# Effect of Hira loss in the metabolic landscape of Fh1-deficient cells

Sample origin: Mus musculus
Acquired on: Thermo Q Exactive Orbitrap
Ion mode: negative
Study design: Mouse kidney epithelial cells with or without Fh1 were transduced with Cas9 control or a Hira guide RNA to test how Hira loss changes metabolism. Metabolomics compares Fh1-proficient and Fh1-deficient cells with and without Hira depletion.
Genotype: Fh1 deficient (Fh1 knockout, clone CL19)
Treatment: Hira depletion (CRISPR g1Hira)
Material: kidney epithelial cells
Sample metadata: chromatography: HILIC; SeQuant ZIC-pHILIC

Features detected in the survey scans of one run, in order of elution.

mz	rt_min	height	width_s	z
503.208	6.70	8.0e4	63	-
135.895	6.72	1.7e5	39	-
168.078	6.72	1.2e5	14	-
212.024	6.74	5.6e5	58	-
113.025	6.74	5.3e5	10	-
87.009	6.74	4.0e5	135	-
229.072	6.74	2.8e5	66	-
178.840	6.74	1.6e5	21	-
397.117	6.74	9.0e4	15	-
176.844	6.76	3.3e5	34	-
322.083	6.76	1.4e5	22	-
299.114	6.76	8.0e4	8	-
404.189	6.76	7.9e4	19	-
71.014	6.78	3.2e5	5	-
256.060	6.78	2.3e5	18	-
180.840	6.78	1.7e5	30	-
668.234	6.78	1.0e5	21	-
361.976	6.78	1.0e5	12	-
319.071	6.78	9.3e4	14	-
418.172	6.78	9.3e4	19	-
369.111	6.80	5.2e5	16	-
323.080	6.80	4.7e5	24	-
87.009	6.80	3.9e5	8	-
152.872	6.80	2.8e5	39	-
125.025	6.80	1.4e5	17	-
517.102	6.80	1.3e5	19	-
554.159	6.80	1.2e5	12	-
327.109	6.80	1.1e5	17	-
307.085	6.80	1.0e5	12	-
363.972	6.80	8.7e4	25	-
113.025	6.82	7.0e5	6	-
215.042	6.82	5.9e5	20	-
136.863	6.82	4.9e5	47	-
293.011	6.82	2.9e5	24	-
457.146	6.82	2.8e5	45	1
515.105	6.82	1.7e5	25	-
215.013	6.82	1.4e5	17	-
97.030	6.82	1.0e5	6	-
439.986	6.82	9.4e4	21	-
95.025	6.82	8.9e4	7	-
134.865	6.84	9.0e5	52	-
101.024	6.84	5.0e5	21	-
71.014	6.84	3.6e5	14	-
215.047	6.84	3.1e5	23	-
217.039	6.84	3.1e5	5	-
247.041	6.84	1.6e5	20	-
245.067	6.84	1.1e5	14	-
279.039	6.84	9.5e4	17	-
74.962	6.84	8.3e4	6	-
215.023	6.86	8.4e5	24	-
149.046	6.86	2.1e5	20	-
296.115	6.86	2.1e5	37	-
132.900	6.86	9.8e4	19	-
217.019	6.87	3.0e5	22	-
548.062	6.87	1.5e5	15	-
91.778	6.87	1.5e5	17	-
445.084	6.87	1.2e5	17	-
138.860	6.87	9.8e4	23	-
275.000	6.87	8.9e4	7	-
74.025	6.87	8.3e4	12	-
471.080	6.89	5.7e5	18	-
470.084	6.89	2.8e5	20	-
217.021	6.89	2.3e5	22	-
555.156	6.89	1.9e5	7	-
363.004	6.89	1.7e5	22	-
507.057	6.89	1.5e5	13	-
403.083	6.89	1.2e5	9	-
463.095	6.89	8.8e4	14	-
85.029	6.91	3.9e5	5	-
216.088	6.91	1.6e5	34	-
190.016	6.91	1.1e5	14	-
393.103	6.91	1.0e5	9	-
396.985	6.91	9.7e4	13	-
438.170	6.91	7.8e4	18	-
549.058	6.93	2.9e5	21	1
295.008	6.93	1.5e5	6	-
215.025	6.95	7.9e5	21	-
113.025	6.95	6.9e5	7	-
162.041	6.95	3.5e5	23	-
241.030	6.95	3.0e5	17	-
154.869	6.95	1.9e5	39	-
111.009	6.95	1.3e5	8	-
364.133	6.95	9.2e4	6	-
360.012	6.97	8.5e5	22	-
245.044	6.97	5.2e5	28	-
215.050	6.97	1.7e5	22	-
419.012	6.97	1.6e5	23	-
244.120	6.97	1.5e5	17	-
205.083	6.97	1.5e5	15	-
80.917	6.97	1.5e5	17	-
472.083	6.97	1.2e5	15	-
205.053	6.99	6.1e5	23	-
360.131	6.99	3.1e5	17	-
310.130	6.99	3.0e5	37	-
113.061	6.99	1.4e5	211	-
261.056	6.99	1.3e5	12	-
438.985	7.01	3.9e5	23	-
354.033	7.01	2.5e5	15	-
437.989	7.01	9.4e4	9	-
203.023	7.01	9.0e4	14	-
419.178	7.03	4.3e5	39	1
154.037	7.03	4.1e5	12	-
329.153	7.03	3.1e5	40	-
204.056	7.03	1.7e5	20	-
294.180	7.03	1.5e5	39	-
187.042	7.03	1.2e5	21	-
213.187	7.03	8.3e4	6	-
318.011	7.05	9.1e5	20	-
94.925	7.05	4.9e5	16	-
391.156	7.05	4.1e5	16	1
246.110	7.05	2.9e5	18	-
226.109	7.05	2.7e5	29	-
242.104	7.05	1.4e5	34	-
214.952	7.05	1.1e5	5	-
245.115	7.05	1.1e5	9	-
459.143	7.05	1.1e5	49	-
243.027	7.05	9.3e4	9	-
202.084	7.05	8.7e4	9	-
196.075	7.07	7.6e5	17	-
449.114	7.07	3.9e5	24	1
217.039	7.07	2.5e5	6	-
273.102	7.07	1.6e5	21	-
130.957	7.07	1.6e5	13	-
240.023	7.07	1.5e5	18	-
201.089	7.07	1.4e5	15	-
303.086	7.07	1.1e5	14	-
290.089	7.07	1.1e5	21	-
325.156	7.07	8.4e4	12	-
146.083	7.09	5.8e5	17	-
238.026	7.09	4.9e5	16	-
198.072	7.09	2.6e5	17	-
268.902	7.09	2.3e5	22	-
383.124	7.09	2.3e5	16	-
306.077	7.09	1.6e5	19	-
270.899	7.09	1.5e5	13	-
347.139	7.09	1.4e5	20	-
464.982	7.09	1.3e5	14	-
328.169	7.09	1.3e5	21	-
163.040	7.09	1.2e5	39	-
331.150	7.09	1.0e5	18	-
422.982	7.09	9.3e4	15	-
275.099	7.09	9.3e4	13	-
344.151	7.09	9.1e4	18	-
377.149	7.09	9.1e4	10	-
129.033	7.11	1.0e6	7	-
218.041	7.11	5.3e5	14	-
212.929	7.11	3.5e5	16	-
418.185	7.11	3.1e5	31	-
250.051	7.11	2.4e5	56	-
154.948	7.11	2.3e5	24	-
289.909	7.11	1.8e5	19	-
207.072	7.11	1.5e5	15	-
106.041	7.11	1.5e5	7	-
252.066	7.11	1.4e5	20	-
145.062	7.11	1.3e5	16	-
173.958	7.11	1.0e5	21	-
96.967	7.11	9.9e4	8	-
312.146	7.11	8.8e4	7	-
316.141	7.11	8.5e4	23	-
387.005	7.11	8.5e4	9	-
92.928	7.12	9.8e5	13	-
132.947	7.12	2.3e5	24	-
364.890	7.12	1.8e5	24	-
188.093	7.12	1.6e5	24	-
76.970	7.12	1.3e5	44	-
351.146	7.12	7.9e4	14	-
127.051	7.12	7.8e4	8	-
288.910	7.14	1.1e6	21	-
178.055	7.14	1.5e5	34	-
136.033	7.14	1.3e5	61	-
168.078	7.14	1.3e5	21	-
290.907	7.14	1.1e5	17	-
181.029	7.14	1.0e5	17	-
232.094	7.14	9.8e4	17	-
175.073	7.14	8.7e4	14	-
171.078	7.14	8.3e4	21	-
208.945	7.14	8.0e4	15	-
232.925	7.16	9.9e5	27	-
172.958	7.16	9.7e5	28	-
94.925	7.16	7.8e5	7	-
332.917	7.16	6.5e5	23	1
287.912	7.16	4.2e5	21	-
205.075	7.16	3.9e5	20	-
233.925	7.16	1.8e5	26	-
335.903	7.16	1.4e5	15	-
234.922	7.16	1.3e5	19	-
366.887	7.16	1.2e5	19	-
311.913	7.18	4.7e5	22	-
336.899	7.18	4.7e5	22	1
329.923	7.18	4.0e5	23	-
249.058	7.18	3.5e5	60	-
174.947	7.18	2.5e5	22	-
306.014	7.18	2.1e5	52	-
212.937	7.18	8.1e4	16	-
234.931	7.20	4.7e5	26	-
96.922	7.20	1.6e5	32	-
184.109	7.20	1.6e5	21	-
390.887	7.20	1.5e5	16	1
173.093	7.20	1.2e5	17	-
134.944	7.20	1.2e5	16	-
200.952	7.20	1.0e5	19	-
246.070	7.20	9.0e4	8	-
361.975	7.20	9.0e4	15	-
198.955	7.22	1.1e6	28	-
276.932	7.22	3.6e5	23	-
254.939	7.22	3.5e5	26	-
304.017	7.22	3.0e5	46	-
236.929	7.22	2.0e5	17	-
233.935	7.22	1.2e5	20	-
406.903	7.22	1.2e5	22	-
310.903	7.22	9.6e4	23	-
252.942	7.24	9.1e5	26	-
94.925	7.24	8.4e5	5	-
289.070	7.24	2.3e5	21	-
315.906	7.24	1.3e5	27	-
128.892	7.24	1.1e5	30	-
380.906	7.24	1.1e5	19	-
248.060	7.24	1.1e5	20	-
396.866	7.24	1.0e5	16	-
356.916	7.24	9.6e4	21	-
251.946	7.26	2.2e5	27	-
253.942	7.26	1.9e5	23	-
195.011	7.26	1.8e5	14	-
346.892	7.26	1.7e5	42	-
275.936	7.26	1.1e5	12	-
78.959	7.26	9.7e4	13	-
140.011	7.26	9.3e4	27	-
258.922	7.28	5.7e5	27	-
114.031	7.28	4.1e5	14	-
197.958	7.28	3.2e5	27	-
259.921	7.28	1.2e5	20	-
235.932	7.28	9.6e4	16	-
193.014	7.30	4.6e5	14	-
257.925	7.30	1.7e5	21	-
130.889	7.30	1.4e5	22	-
158.034	7.30	9.6e4	16	-
278.938	7.30	8.8e4	20	-
75.009	7.32	9.9e5	13	-
239.004	7.36	2.3e5	29	-
129.027	7.38	8.6e4	10	-
101.061	7.41	1.1e6	6	-
199.954	7.41	1.5e5	26	-
197.069	7.41	1.2e5	34	-
146.046	7.49	6.9e5	10	-
111.045	7.49	9.6e4	13	-
130.051	7.51	1.1e6	22	-
145.051	7.51	4.5e5	38	-
286.049	7.51	1.7e5	9	-
133.047	7.53	1.1e5	10	-
145.070	7.53	8.4e4	27	-
142.051	7.55	7.3e5	38	-
195.976	7.55	7.1e5	17	-
142.973	7.55	5.3e5	20	-
140.976	7.55	5.2e5	19	-
193.979	7.55	4.5e5	20	-
87.973	7.55	3.7e5	19	-
70.946	7.55	3.3e5	24	-
197.973	7.55	3.2e5	9	-
301.983	7.55	2.8e5	7	-
248.980	7.55	2.7e5	10	-
89.970	7.55	2.5e5	23	-
303.980	7.55	2.4e5	9	-
246.983	7.55	2.4e5	9	-
250.977	7.55	2.2e5	14	-
354.986	7.55	1.9e5	7	-
299.986	7.55	1.8e5	6	-
144.970	7.55	1.7e5	6	-
170.046	7.55	1.1e5	39	-
305.978	7.55	1.1e5	7	-
356.983	7.55	1.1e5	17	-
307.167	7.55	9.9e4	44	-
462.991	7.55	9.7e4	9	-
198.061	7.55	8.4e4	7	-
411.984	7.55	8.3e4	10	-
129.027	7.57	2.1e5	17	-
239.130	7.57	9.4e4	30	-
217.132	7.57	8.1e4	14	-
176.057	7.59	9.3e4	19	-
144.067	7.61	7.9e5	39	-
174.077	7.61	9.3e4	27	-
140.036	7.63	4.9e5	35	-
112.986	7.63	1.9e5	20	-
98.974	7.63	1.7e5	41	-
133.057	7.63	1.6e5	24	-
154.051	7.63	1.4e5	41	-
208.072	7.63	1.1e5	8	-
144.039	7.63	1.1e5	45	-
211.109	7.63	1.0e5	15	-
143.055	7.65	8.2e4	17	-
187.098	7.67	2.4e5	32	-
159.086	7.67	2.0e5	32	-
135.057	7.67	1.6e5	28	-
100.971	7.67	7.8e4	14	-
206.083	7.69	3.6e5	30	-
167.006	7.69	1.6e5	14	-
186.078	7.69	1.5e5	30	-
83.025	7.69	1.1e5	6	-
71.013	7.69	8.7e4	5	-
178.051	7.70	3.4e5	29	-
215.010	7.70	2.8e5	41	-
181.062	7.70	2.5e5	37	-
164.012	7.70	2.2e5	20	-
171.026	7.70	1.8e5	9	-
96.973	7.70	1.6e5	8	-
216.965	7.70	1.1e5	19	-
288.878	7.70	8.0e4	6	-
170.083	7.72	4.4e5	39	1
114.020	7.72	1.9e5	55	-
134.049	7.72	1.1e5	10	-
123.949	7.72	1.1e5	6	-
125.947	7.72	1.1e5	7	-
168.031	7.72	1.0e5	20	-
125.001	7.72	1.0e5	6	-
286.881	7.72	9.8e4	24	-
147.068	7.72	8.4e4	14	-
102.020	7.74	1.1e6	22	-
197.093	7.74	5.7e5	23	-
165.009	7.74	5.2e5	16	-
169.029	7.74	5.1e5	16	-
115.004	7.74	4.5e5	21	-
72.943	7.74	4.1e5	21	-
197.023	7.74	4.0e5	41	-
218.104	7.74	3.4e5	29	-
172.062	7.74	2.8e5	34	-
112.986	7.74	2.5e5	12	-
112.999	7.74	2.3e5	16	-
195.078	7.74	1.6e5	27	-
199.020	7.74	1.2e5	34	-
74.940	7.74	1.0e5	9	-
166.009	7.74	9.3e4	14	-
132.049	7.76	1.1e6	22	-
132.030	7.76	3.5e5	23	-
143.048	7.76	3.5e5	30	-
167.046	7.76	1.7e5	24	-
156.031	7.76	1.6e5	27	-
153.031	7.76	1.5e5	16	-
234.931	7.76	1.4e5	7	-
197.958	7.76	1.3e5	5	-
190.072	7.76	1.2e5	16	-
131.046	7.76	1.1e5	5	-
348.889	7.76	8.8e4	6	-
103.017	7.76	8.7e4	6	-
131.054	7.76	8.6e4	28	-
117.033	7.78	1.5e5	26	-
172.098	7.78	1.3e5	16	-
182.046	7.78	9.7e4	20	-
244.986	7.78	8.8e4	13	-
162.041	7.80	1.0e6	6	-
288.910	7.80	9.6e5	5	-
232.925	7.80	6.5e5	5	-
209.935	7.80	5.6e5	6	-
206.072	7.80	3.6e5	23	-
139.985	7.80	3.2e5	7	-
211.932	7.80	2.7e5	5	-
267.036	7.80	2.7e5	5	-
441.001	7.80	2.4e5	3	-
202.084	7.80	2.4e5	5	-
74.025	7.80	2.1e5	28	-
144.030	7.80	2.1e5	28	-
173.082	7.80	2.0e5	36	-
306.014	7.80	2.0e5	6	-
175.073	7.80	2.0e5	14	-
243.045	7.80	1.8e5	5	-
174.947	7.80	1.7e5	5	-
103.040	7.80	1.4e5	22	-
340.092	7.80	1.4e5	10	-
98.974	7.80	1.3e5	6	-
268.902	7.80	1.3e5	6	-
212.929	7.80	1.2e5	5	-
252.066	7.80	1.2e5	10	-
232.094	7.80	1.0e5	8	-
149.025	7.80	1.0e5	21	-
292.073	7.80	9.5e4	7	-
389.020	7.80	8.2e4	8	-
363.024	7.82	8.6e5	17	1
129.056	7.82	7.6e5	88	1
417.181	7.82	5.9e5	7	1
171.067	7.82	5.7e5	153	-
152.036	7.82	4.9e5	41	-
111.020	7.82	3.8e5	9	-
290.089	7.82	3.3e5	6	-
304.017	7.82	2.8e5	6	-
164.036	7.82	2.7e5	37	-
475.111	7.82	2.5e5	5	-
198.078	7.82	2.5e5	36	-
362.027	7.82	2.4e5	16	-
457.146	7.82	2.2e5	8	-
124.122	7.82	2.1e5	42	-
329.153	7.82	1.6e5	8	-
210.078	7.82	1.4e5	7	-
295.026	7.82	1.3e5	8	-
99.021	7.82	1.2e5	9	-
459.143	7.82	1.2e5	5	-
188.093	7.82	1.1e5	12	-
212.093	7.82	1.0e5	8	-
152.072	7.82	9.9e4	44	-
138.860	7.82	8.1e4	19	-
134.865	7.84	8.7e5	13	-
154.037	7.84	8.4e5	21	-
136.892	7.84	7.4e5	9	-
